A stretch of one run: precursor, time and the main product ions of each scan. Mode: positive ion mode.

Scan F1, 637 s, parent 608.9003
200.954:100.0
135.004:22.8
226.952:19.5
129.987:17.5
158.964:16.8
606.448:16.3
140.139:14.9
451.140:14.5
294.930:14.3
447.899:13.8
233.910:13.3
362.929:12.9
282.175:12.6
496.323:12.4
606.732:12.2
221.968:12.0
298.904:12.0
315.231:11.7
605.938:10.8
238.907:10.6
403.374:10.6
473.224:10.6
559.855:10.6
268.935:10.3
549.277:10.3
430.913:10.1
307.153:9.9
398.862:9.9
405.003:9.7
473.336:9.7
310.931:9.4
203.122:9.2
203.227:9.2
242.012:9.2
235.001:9.0
605.429:9.0

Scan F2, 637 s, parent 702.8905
226.951:100.0
158.963:16.7
362.921:14.1
294.940:9.6
216.923:6.9
293.089:6.0
243.943:5.8
531.919:5.8
90.975:5.4
284.909:5.4
430.901:5.1
365.031:5.0
437.883:5.0
700.459:5.0
296.995:4.8
345.199:4.7
368.893:4.7
430.837:4.6
268.944:4.6
624.854:4.6
670.501:4.6
363.170:4.5
564.150:4.5
336.928:4.4
434.898:4.4
224.125:4.3
242.925:4.2
424.179:4.2
583.490:4.2
280.898:4.2
589.558:4.1
168.100:4.0
200.954:4.0
150.125:3.9
327.193:3.9
336.209:3.9

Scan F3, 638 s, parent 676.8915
200.954:100.0
336.927:65.6
226.956:36.4
354.938:26.8
362.934:24.5
270.975:22.9
158.965:21.5
609.414:20.9
366.901:20.5
439.872:20.5
268.964:19.9
615.541:19.5
221.108:19.2
294.950:19.2
133.985:18.5
228.953:18.5
107.962:17.2
333.195:17.2
484.807:17.2
201.954:16.9
216.919:16.9
222.115:16.9
317.136:16.9
159.967:16.6
266.872:16.6
503.239:16.6
560.794:15.9
583.832:15.6
404.926:14.6
601.540:14.6
321.172:14.2
360.301:14.2
517.454:13.9
618.566:13.9
675.359:13.6
471.833:13.2

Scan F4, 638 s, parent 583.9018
226.951:100.0
158.964:39.2
243.939:36.5
176.985:22.8
218.015:15.6
242.962:15.1
298.318:15.1
244.905:14.8
381.300:14.6
401.189:14.6
200.955:14.0
581.439:14.0
253.877:13.8
356.883:13.8
365.309:13.8
380.962:13.8
404.925:13.2
243.984:12.4
265.094:11.9
426.901:11.9
150.123:11.6
227.954:11.4
340.907:11.1
360.079:11.1
376.157:11.1
107.964:10.3
174.954:10.3
362.924:10.3
465.306:10.3
242.937:10.1
232.096:9.8
451.865:9.8
381.133:9.5
395.197:9.5
582.315:9.5
243.018:9.3

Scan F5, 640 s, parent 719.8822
226.951:100.0
158.964:43.4
243.943:35.9
378.913:34.7
200.954:29.4
337.948:25.9
242.922:22.8
244.910:19.7
311.930:19.7
107.970:18.1
265.965:17.5
518.160:17.5
608.879:17.5
310.830:17.2
245.942:16.6
362.924:16.6
135.008:15.3
462.241:15.3
166.059:14.4
315.090:14.4
516.458:14.4
532.859:14.4
326.881:14.1
513.283:14.1
647.454:14.1
382.890:13.7
379.917:13.4
447.892:13.4
456.827:13.4
683.730:13.4
587.558:13.1
235.244:12.8
393.299:12.8
212.203:12.2
391.355:12.2
498.881:12.2

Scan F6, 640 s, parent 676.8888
200.951:100.0
226.952:49.6
336.925:43.9
270.979:25.2
404.903:16.5
158.966:16.0
265.965:15.7
408.153:15.7
503.388:15.7
404.912:15.4
568.946:14.9
294.937:14.1
644.630:14.1
227.960:13.5
569.516:13.5
201.959:13.3
338.935:13.3
351.212:13.3
378.904:13.0
517.900:13.0
475.165:12.7
351.171:12.5
320.864:12.2
175.046:11.7
182.125:11.7
301.018:11.7
388.859:11.4
195.109:11.1
352.893:11.1
368.884:11.1
243.944:10.6
336.854:10.3
401.949:10.3
289.257:10.0
381.294:10.0
421.905:9.8

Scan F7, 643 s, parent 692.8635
226.952:100.0
294.945:36.6
216.923:32.3
200.953:30.8
158.965:28.9
352.896:22.3
438.868:19.4
422.080:17.5
265.974:17.0
265.094:16.7
285.938:16.4
370.317:15.6
671.569:15.6
172.116:14.9
690.155:14.9
404.129:14.6
177.958:14.3
327.913:14.3
378.926:14.3
217.924:14.1
270.977:13.8
421.896:13.8
353.917:13.5
354.900:13.5
540.880:13.5
614.842:13.3
287.016:13.0
282.954:12.7
310.899:12.7
520.316:12.7
288.052:12.2
310.296:12.2
480.877:12.2
217.945:11.9
534.839:11.9
299.103:11.7

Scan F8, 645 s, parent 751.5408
403.281:100.0
245.114:45.2
221.113:43.3
226.953:39.1
349.196:29.0
553.383:19.7
243.944:14.9
246.119:14.6
404.294:13.3
371.221:11.6
325.187:11.3
709.386:11.3
352.897:10.1
213.130:9.7
582.867:9.7
734.498:9.7
164.086:9.2
239.132:9.2
214.133:9.0
240.139:9.0
598.843:8.9
218.909:8.7
427.284:8.7
456.247:8.7
483.289:8.7
531.865:8.7
613.352:8.7
205.081:8.6
226.995:8.2
283.205:8.2
617.331:8.2
200.955:7.9
406.831:7.9
421.269:7.9
405.284:7.8
710.402:7.8

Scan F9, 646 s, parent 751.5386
221.117:100.0
403.284:77.3
245.115:61.0
349.198:60.4
553.389:35.9
404.289:25.3
158.967:20.9
350.198:20.7
375.222:18.6
711.374:18.0
226.952:17.7
371.219:16.1
555.395:14.4
218.919:13.4
285.162:13.0
222.120:12.3
640.837:11.5
246.114:11.3
274.163:11.3
294.936:11.3
463.908:11.1
672.851:10.9
227.964:10.7
472.904:10.6
363.250:10.4
346.210:10.2
213.014:9.8
395.886:9.8
190.059:9.6
663.211:9.6
298.925:9.4
405.279:9.4
443.367:9.4
216.920:9.2
356.220:9.2
371.269:9.0

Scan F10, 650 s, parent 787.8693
226.951:100.0
243.943:31.1
447.903:25.2
362.932:24.9
279.201:24.2
368.902:19.1
534.857:19.1
378.899:18.8
490.244:18.8
598.851:18.8
379.913:18.4
446.898:18.4
378.926:18.1
573.845:18.1
268.964:17.7
556.853:17.7
150.128:17.4
380.959:16.7
609.052:16.7
310.920:16.4
200.960:16.0
332.186:16.0
402.263:16.0
449.070:15.4
599.868:15.4
661.238:15.0
673.789:15.0
514.870:14.7
514.906:14.7
311.935:14.3
430.909:14.3
459.411:14.3
582.180:14.3
325.119:14.0
459.134:14.0
700.224:14.0

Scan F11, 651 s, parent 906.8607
430.911:100.0
362.925:46.4
498.895:31.0
226.951:24.6
634.869:20.1
566.890:17.0
427.265:16.2
837.534:16.2
362.384:15.0
443.224:15.0
500.909:14.7
573.522:14.7
566.923:14.5
243.949:13.7
840.918:13.7
109.106:13.5
270.974:13.5
770.840:13.5
624.826:12.9
336.916:12.7
158.960:12.4
464.867:12.4
573.861:11.9
90.977:11.7
434.926:11.7
706.828:11.4
363.933:11.2
478.869:11.2
685.844:10.9
352.897:10.7
379.912:10.7
481.892:10.7
699.830:10.7
364.916:10.4
429.188:10.4
612.880:10.4

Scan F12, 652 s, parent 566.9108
226.953:100.0
158.965:86.0
227.958:14.7
159.966:13.7
362.925:10.3
235.132:8.0
294.938:7.8
409.234:7.3
293.134:7.1
533.343:7.0
395.300:6.9
164.939:6.3
296.904:6.3
430.940:6.3
90.971:6.1
295.127:6.1
293.176:5.9
394.292:5.9
175.028:5.8
327.343:5.8
216.920:5.7
479.281:5.5
249.124:5.4
132.983:5.3
499.403:5.3
173.017:5.0
207.014:5.0
230.933:5.0
307.158:5.0
310.926:5.0
500.422:5.0
211.089:4.9
524.815:4.8
565.295:4.8
203.141:4.7
363.262:4.7

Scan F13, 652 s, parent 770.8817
226.951:100.0
362.928:52.9
294.937:35.4
430.916:32.3
200.950:17.2
158.968:15.8
344.866:13.9
295.945:10.4
324.906:10.4
228.956:9.5
363.931:9.4
415.871:9.4
542.816:9.4
378.914:8.8
295.147:8.5
405.915:8.5
336.927:8.3
431.920:8.3
575.834:8.3
229.840:8.2
768.663:8.2
413.274:8.0
414.286:8.0
427.884:8.0
538.124:8.0
293.164:7.8
698.502:7.8
268.951:7.7
165.146:7.5
432.938:7.5
626.627:7.5
603.426:7.3
224.879:7.1
243.962:7.1
352.895:7.1
483.345:7.1

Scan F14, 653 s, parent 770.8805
226.951:100.0
362.927:51.1
294.942:30.2
430.912:27.6
158.964:19.7
200.949:14.6
123.041:10.6
505.854:9.4
364.933:9.3
365.182:9.3
420.874:9.1
150.125:8.8
362.966:8.3
369.903:8.3
304.152:8.1
485.369:8.1
485.917:8.1
497.807:7.6
431.907:7.5
727.746:7.5
255.116:7.3
326.902:7.3
409.294:7.3
466.196:7.2
655.589:7.2
363.924:7.0
667.583:7.0
767.591:7.0
227.961:6.8
336.918:6.8
184.069:6.7
432.065:6.7
227.243:6.5
439.868:6.5
566.896:6.5
366.169:6.3

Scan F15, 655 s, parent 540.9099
200.950:100.0
502.497:42.4
135.001:22.4
174.959:22.4
130.993:21.1
267.962:19.7
189.989:19.4
129.991:17.8
255.118:17.4
180.111:15.5
267.119:15.5
268.940:15.5
380.417:15.5
499.347:15.5
135.058:15.1
202.987:14.8
226.951:14.8
251.128:14.5
200.978:13.2
310.988:12.8
331.101:12.2
268.154:11.8
538.574:11.5
503.340:11.2
223.059:10.5
243.949:10.2
310.932:8.9
441.362:7.2

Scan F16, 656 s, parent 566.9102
226.950:100.0
158.964:96.5
294.942:26.9
227.957:21.8
197.082:14.1
298.899:10.5
564.385:10.5
565.311:10.5
530.523:9.2
564.589:9.2
160.972:9.1
248.976:8.9
362.929:8.9
296.985:8.4
366.900:8.4
532.822:8.4
224.115:8.0
298.005:8.0
500.366:7.9
375.226:7.7
292.867:7.3
430.914:7.0
351.799:6.6
171.043:6.5
226.224:6.3
281.168:6.3
409.212:6.3
238.835:5.8
497.318:5.4
266.726:5.2
337.210:5.2
504.319:5.1
409.277:4.4
563.436:4.4
209.072:3.0

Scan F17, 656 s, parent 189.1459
134.096:100.0
149.121:78.3
159.093:27.2
135.101:25.0
106.903:24.6
150.122:22.9
91.054:20.3
149.154:16.0
122.093:13.6
148.115:13.6
121.086:12.9
116.970:12.6
147.104:12.4
134.126:12.2
118.066:11.9
120.957:11.7
187.127:11.5
174.129:11.2
159.110:11.0
175.114:11.0
172.099:8.6
161.142:7.6
134.172:6.0
115.055:3.8

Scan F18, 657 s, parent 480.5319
254.282:100.0
324.042:100.0
349.172:100.0
93.071:96.8
243.934:96.8
165.094:95.2
379.293:93.6
266.105:90.5
158.147:87.3
352.963:87.3
237.143:85.7
376.202:85.7
242.927:79.3
175.953:74.5
257.262:73.0
464.529:73.0
226.953:71.4
349.920:69.8
371.159:69.8
418.378:68.2
446.184:68.2
230.062:65.1
253.157:65.1
350.967:65.1
256.271:63.5
476.491:63.5
191.025:61.9
282.324:61.9
216.919:60.3
289.143:60.3
433.268:57.1
343.226:54.0
462.464:54.0
360.021:50.8
477.699:49.2
462.271:42.8

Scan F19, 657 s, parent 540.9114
200.952:100.0
134.999:47.2
407.270:20.4
242.927:18.0
516.861:16.3
409.265:15.5
107.963:14.6
501.427:14.6
506.847:14.4
538.571:14.1
210.935:13.5
268.842:13.3
415.196:13.3
226.951:13.0
481.272:13.0
184.878:12.4
475.431:12.4
502.487:11.6
239.971:11.3
130.989:11.0
298.912:11.0
476.434:11.0
261.988:10.8
479.240:10.8
211.036:10.2
230.926:10.2
501.374:10.2
268.960:9.7
389.252:9.7
398.892:9.7
537.583:9.7
261.107:9.1
263.085:9.1
293.122:8.0
538.141:8.0
435.196:6.9

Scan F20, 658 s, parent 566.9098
226.950:100.0
158.962:39.9
294.942:12.2
135.040:7.8
281.207:7.6
158.993:7.2
533.363:7.0
251.118:6.7
295.043:6.4
227.950:6.1
394.333:6.1
343.140:5.9
282.276:5.8
329.162:5.8
563.382:5.6
565.354:5.5
298.908:5.3
383.898:5.3
191.096:5.2
407.245:5.2
160.964:5.1
221.128:5.1
303.110:5.0
493.542:4.2
159.152:4.1
362.932:3.9
228.744:3.6
315.906:3.5
377.229:3.4
508.222:3.1
207.099:2.8
395.116:2.6
565.301:2.6
227.269:1.9
564.852:1.9
136.945:1.8

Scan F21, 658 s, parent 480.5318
256.262:100.0
216.928:86.5
158.959:85.2
293.217:71.6
310.188:71.6
174.015:66.2
222.916:63.5
238.250:63.5
413.340:63.5
477.471:63.5
151.067:62.2
200.948:62.2
254.285:58.1
417.363:54.1
381.251:51.4
388.204:51.4
417.181:51.4
417.026:50.0
255.286:47.3
360.957:47.3
410.190:44.6
465.523:44.6
478.320:43.3
464.519:41.9
193.079:39.2
476.528:39.2
411.154:37.8
240.048:36.5
478.381:35.1
242.164:24.3
361.161:24.3
242.288:23.0
454.978:23.0

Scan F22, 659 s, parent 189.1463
134.095:100.0
149.119:49.3
174.126:18.4
107.068:15.8
91.058:15.6
150.127:14.6
173.095:14.4
146.085:12.7
115.053:12.2
120.963:11.0
159.094:10.0
187.125:10.0
135.091:9.8
175.135:9.6
160.097:8.9
160.115:7.9
172.135:7.4
174.086:5.7
111.001:4.3

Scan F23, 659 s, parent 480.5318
228.229:100.0
307.192:54.7
257.261:53.1
95.084:42.2
109.099:41.4
256.262:41.4
284.286:40.6
326.334:39.9
420.206:38.3
251.134:37.5
207.128:35.9
135.005:33.6
309.180:32.0
158.961:31.3
477.098:31.3
162.944:28.9
217.940:27.3
279.152:26.6
410.219:26.6
97.060:25.8
262.052:25.8
361.162:25.8
299.074:24.2
242.298:21.1
321.213:21.1
350.955:20.3
424.452:20.3
226.951:19.5
464.519:19.5
477.015:17.2
465.283:16.4

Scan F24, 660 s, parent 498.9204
158.963:100.0
226.950:34.8
159.970:13.7
497.327:11.2
227.955:10.4
178.797:9.7
496.564:9.7
242.051:9.3
158.836:8.6
90.980:8.0
260.930:8.0
495.559:7.4
383.214:7.2
496.594:6.8
497.388:6.8
232.930:6.6
161.018:6.5
197.116:5.7
497.256:5.7
156.998:5.6
177.811:5.6
289.133:5.6
371.159:5.6
224.936:4.8
470.196:4.5
322.879:4.1
496.338:3.9
160.968:3.7
455.302:3.7
277.178:3.6
424.269:3.6
302.678:3.5
261.989:3.2
396.416:2.9
424.178:2.3
253.756:2.1

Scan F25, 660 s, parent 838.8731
430.915:100.0
362.926:60.1
226.951:56.2
566.882:24.2
431.918:20.0
342.865:15.5
565.365:13.1
158.967:12.5
499.909:12.3
129.986:12.1
227.081:11.5
263.130:11.5
378.921:11.1
381.300:11.1
420.869:11.1
761.829:11.1
498.902:10.6
426.925:10.4
432.854:10.2
295.947:10.0
707.455:9.8
227.012:9.2
280.125:9.2
582.887:9.2
625.570:9.2
668.826:9.2
227.957:9.0
757.841:9.0
353.100:8.8
789.430:8.8
380.938:8.6
564.835:8.6
634.852:8.6
725.808:8.6
294.942:8.3
745.787:8.3

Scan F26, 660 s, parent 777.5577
221.115:100.0
336.927:51.9
429.299:44.1
403.275:32.9
437.863:31.1
349.201:27.3
375.205:26.7
430.291:26.7
271.127:24.5
190.096:23.9
222.117:21.4
427.279:21.4
775.546:20.2
158.970:19.9
107.984:19.3
354.891:18.9
589.872:18.9
376.215:18.6
217.145:17.4
353.912:17.4
271.981:16.5
372.210:16.5
580.400:16.1
227.954:15.8
272.132:15.8
350.215:15.8
714.348:15.8
339.032:15.5
226.953:15.2
380.938:15.2
303.909:14.9
371.892:14.6
503.055:14.6
582.884:14.6
150.125:14.3
505.733:14.3

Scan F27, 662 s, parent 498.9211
158.965:100.0
226.953:75.0
496.564:12.5
250.855:11.9
177.128:11.5
90.977:11.3
490.777:11.3
294.937:10.9
249.159:10.7
179.056:9.2
234.900:9.0
295.948:9.0
343.138:9.0
159.982:8.8
497.306:8.6
135.008:8.4
423.348:8.3
353.239:8.1
490.019:7.7
225.937:7.5
227.000:6.9
467.306:6.9
152.188:6.3
91.978:6.1
227.955:6.0
159.806:5.6
497.364:4.0
282.315:3.8
421.413:3.8
496.330:3.3

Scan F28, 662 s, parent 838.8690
430.913:100.0
226.953:76.8
362.930:76.2
498.902:43.3
294.943:33.5
404.922:21.2
158.968:19.2
356.121:18.3
354.898:17.8
379.282:16.9
571.207:16.0
427.918:15.8
401.928:15.5
458.391:15.2
582.871:15.2
227.953:14.3
200.972:14.0
530.861:14.0
749.636:14.0
245.045:13.8
432.243:13.8
568.167:13.8
569.971:13.8
836.663:13.5
543.874:13.2
313.134:12.9
499.870:12.9
564.813:12.9
681.258:12.9
228.954:12.3
499.839:12.3
502.888:12.3
624.840:12.0
566.893:11.7
503.905:11.5
420.960:11.2

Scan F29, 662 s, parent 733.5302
345.208:100.0
245.113:81.6
226.951:75.7
200.951:43.6
401.265:42.7
371.223:38.9
403.287:38.6
217.121:28.0
402.266:26.2
265.965:25.2
373.233:24.3
733.530:24.3
175.956:21.8
199.204:20.9
474.011:20.9
730.617:20.9
411.277:20.6
509.388:19.9
243.944:19.6
363.292:19.6
336.911:19.0
487.819:18.4
619.266:18.4
158.964:17.4
355.219:17.4
216.926:17.1
347.213:16.8
308.105:16.2
183.833:15.9
394.897:15.9
331.185:15.6
712.638:15.6
363.930:15.3
540.385:15.3
150.128:15.0
326.911:15.0

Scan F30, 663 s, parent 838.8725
226.952:100.0
362.926:68.0
430.914:45.6
294.940:27.4
498.908:27.2
363.935:25.3
566.895:22.8
567.902:20.5
200.952:19.5
158.963:13.2
229.955:12.8
256.954:12.5
163.941:11.9
277.136:11.9
227.955:11.5
295.956:11.3
523.973:11.3
557.878:10.5
228.951:10.3
287.000:10.3
440.174:10.3
498.860:10.3
469.339:10.0
311.169:9.8
287.934:9.4
432.914:9.4
656.809:9.4
567.409:9.2
613.629:9.2
163.040:9.0
362.247:9.0
515.896:9.0
546.835:8.8
370.873:8.6
708.507:8.6
161.160:8.4

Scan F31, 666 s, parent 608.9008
200.951:100.0
226.944:27.9
139.073:16.7
134.998:14.4
379.901:14.4
158.963:13.5
520.944:12.7
161.015:11.8
266.982:11.6
265.966:11.2
129.987:11.0
176.976:10.8
443.920:10.6
333.942:10.4
202.956:9.9
201.959:9.7
201.202:9.5
338.936:9.3
336.929:9.1
404.919:9.1
337.940:8.9
123.116:8.7
197.969:8.7
311.936:8.7
268.940:8.5
543.397:8.5
470.388:8.0
538.819:8.0
355.222:7.8
378.920:7.8
607.345:7.8
227.960:7.2
135.021:7.0
242.967:7.0
447.377:7.0
534.646:7.0

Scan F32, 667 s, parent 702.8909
226.952:100.0
294.939:35.3
362.929:29.6
158.963:26.5
430.913:22.3
366.913:9.4
222.121:9.1
218.912:8.9
420.889:8.8
311.923:8.5
230.939:8.3
531.868:8.0
430.838:7.9
634.903:7.9
198.956:7.7
298.978:7.6
429.845:7.6
151.034:7.4
366.169:7.4
430.869:7.2
417.390:7.1
174.936:6.9
150.064:6.8
295.937:6.8
368.828:6.8
412.840:6.8
432.883:6.8
463.891:6.8
699.422:6.8
638.553:6.5
432.023:6.3
700.564:6.2
277.072:6.0
345.035:6.0
256.965:5.9
208.940:5.7

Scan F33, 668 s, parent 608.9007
200.952:100.0
226.950:30.5
336.924:17.8
467.266:10.6
107.962:9.7
313.158:9.6
125.127:9.4
209.118:9.4
250.165:9.1
472.390:8.9
158.968:8.7
366.900:8.2
249.155:7.9
533.236:7.9
606.509:7.9
277.152:7.7
244.923:7.6
270.991:7.4
429.363:7.0
482.221:7.0
448.108:6.9
338.970:6.7
587.767:6.7
337.045:6.5
357.112:6.5
201.951:6.2
338.933:6.2
216.929:6.0
277.105:6.0
385.271:5.9
606.327:5.9
157.088:5.7
294.949:5.7
439.100:5.7
252.885:5.5
487.264:5.5

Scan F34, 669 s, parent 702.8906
226.952:100.0
158.967:15.0
362.926:13.3
430.917:13.3
294.944:13.1
161.027:5.7
422.883:5.1
227.959:4.8
228.961:4.5
341.159:4.3
700.295:4.1
221.115:4.1
365.187:4.1
541.299:4.0
256.967:3.9
277.903:3.9
363.943:3.8
499.881:3.7
700.574:3.6
90.975:3.5
218.934:3.5
352.893:3.5
531.890:3.5
543.533:3.5
567.904:3.3
528.270:3.3
303.904:3.2
313.125:3.2
371.302:3.2
562.817:3.2
635.353:3.2
454.927:3.1
558.867:3.1
519.329:3.0
621.832:3.0
366.160:2.9

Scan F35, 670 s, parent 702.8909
226.952:100.0
362.928:22.6
158.965:16.8
294.943:16.1
430.911:10.7
336.918:6.0
276.935:5.6
322.158:5.4
408.905:5.1
431.942:5.1
270.976:5.0
393.306:4.9
529.404:4.9
563.817:4.8
179.065:4.6
294.697:4.5
277.110:4.4
396.069:4.4
363.017:4.3
493.852:4.3
514.902:4.3
179.115:4.2
227.953:4.2
566.898:4.1
303.141:4.0
354.288:4.0
433.056:4.0
503.487:4.0
700.452:4.0
90.977:3.9
632.441:3.9
699.673:3.9
352.896:3.9
659.480:3.9
276.865:3.8
498.836:3.8

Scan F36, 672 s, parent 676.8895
336.926:100.0
200.951:55.4
404.917:50.6
472.907:44.3
337.938:32.6
362.925:30.7
226.954:27.9
405.920:23.1
294.938:21.5
474.945:19.0
90.975:17.4
405.347:17.4
473.899:16.5
195.102:15.5
497.866:15.2
540.884:15.2
648.821:15.2
174.931:14.6
270.985:14.6
406.855:14.6
295.938:14.2
333.955:14.2
391.917:14.2
473.847:14.2
522.835:13.9
314.887:13.3
421.921:13.3
561.829:13.0
407.248:12.7
475.052:12.7
624.846:12.7
425.066:12.3
674.482:11.7
319.186:11.4
529.774:11.4
431.904:11.1

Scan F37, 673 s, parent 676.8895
200.953:100.0
336.931:42.9
226.951:23.6
266.970:20.2
489.429:18.2
673.524:17.6
268.939:17.1
459.337:16.7
404.913:15.8
473.975:15.3
265.960:14.0
294.937:14.0
432.930:13.1
251.861:12.9
243.012:11.6
407.842:11.3
642.710:11.3
263.198:11.1
333.951:11.1
393.304:11.1
420.902:10.2
430.915:10.2
270.979:10.0
401.943:9.3
643.391:9.1
674.490:8.4
197.975:8.2
243.934:8.2
337.931:8.2
613.546:8.2
217.918:8.0
472.828:8.0
643.926:8.0
158.967:7.8
614.579:7.8
654.972:7.8

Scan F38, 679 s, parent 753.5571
349.196:100.0
403.280:89.2
404.284:62.3
243.947:36.1
350.199:30.5
226.951:29.2
350.241:28.2
218.924:25.9
712.371:22.0
169.051:21.0
211.094:21.0
447.914:20.0
417.004:18.4
686.425:18.4
245.115:18.0
150.130:17.7
394.896:17.7
681.912:17.4
363.262:17.1
270.995:16.7
404.373:16.7
491.884:16.4
221.115:16.1
374.237:16.1
419.311:16.1
476.383:16.1
489.838:16.1
158.967:15.7
316.000:15.7
242.984:15.4
373.233:15.4
751.276:15.4
271.119:15.1
709.426:15.1
429.310:14.8
483.148:14.8

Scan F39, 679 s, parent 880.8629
226.953:100.0
608.877:27.6
336.925:22.5
610.912:21.6
540.891:19.7
472.913:18.2
158.961:18.0
676.847:17.5
542.918:15.3
430.913:14.6
605.905:14.6
217.099:14.1
404.920:13.9
265.960:13.0
474.928:12.7
610.855:12.7
294.937:12.5
608.943:12.5
469.927:12.2
566.891:12.2
362.929:11.5
431.035:11.3
447.910:11.3
712.148:11.0
218.915:10.8
702.869:10.8
333.951:10.6
473.902:10.6
498.887:10.6
817.244:10.3
786.850:10.1
537.912:9.8
266.951:9.6
499.140:9.6
746.903:9.6
411.180:9.4

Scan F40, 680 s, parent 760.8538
226.950:100.0
357.204:44.8
284.907:37.4
158.964:33.6
294.934:32.8
422.884:30.7
203.101:25.6
216.921:25.6
218.921:25.0
372.214:20.1
488.871:20.1
362.918:19.3
446.907:19.0
421.894:17.8
430.916:17.0
758.651:17.0
174.115:16.1
428.295:15.8
474.954:15.8
549.876:15.5
656.821:15.2
466.208:14.9
638.603:14.9
285.940:14.4
358.215:14.4
484.868:14.1
148.042:13.8
302.997:13.8
353.896:13.5
591.831:13.5
758.598:13.5
243.938:13.2
354.960:13.2
404.900:13.2
253.094:12.9
336.925:12.9

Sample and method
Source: Acropora yongei
Instrument: maXis
Sample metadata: extract: 70% methanol; material: coral tissue extract; method: C18 UPLC, positive ESI, maXis Q-TOF
Study: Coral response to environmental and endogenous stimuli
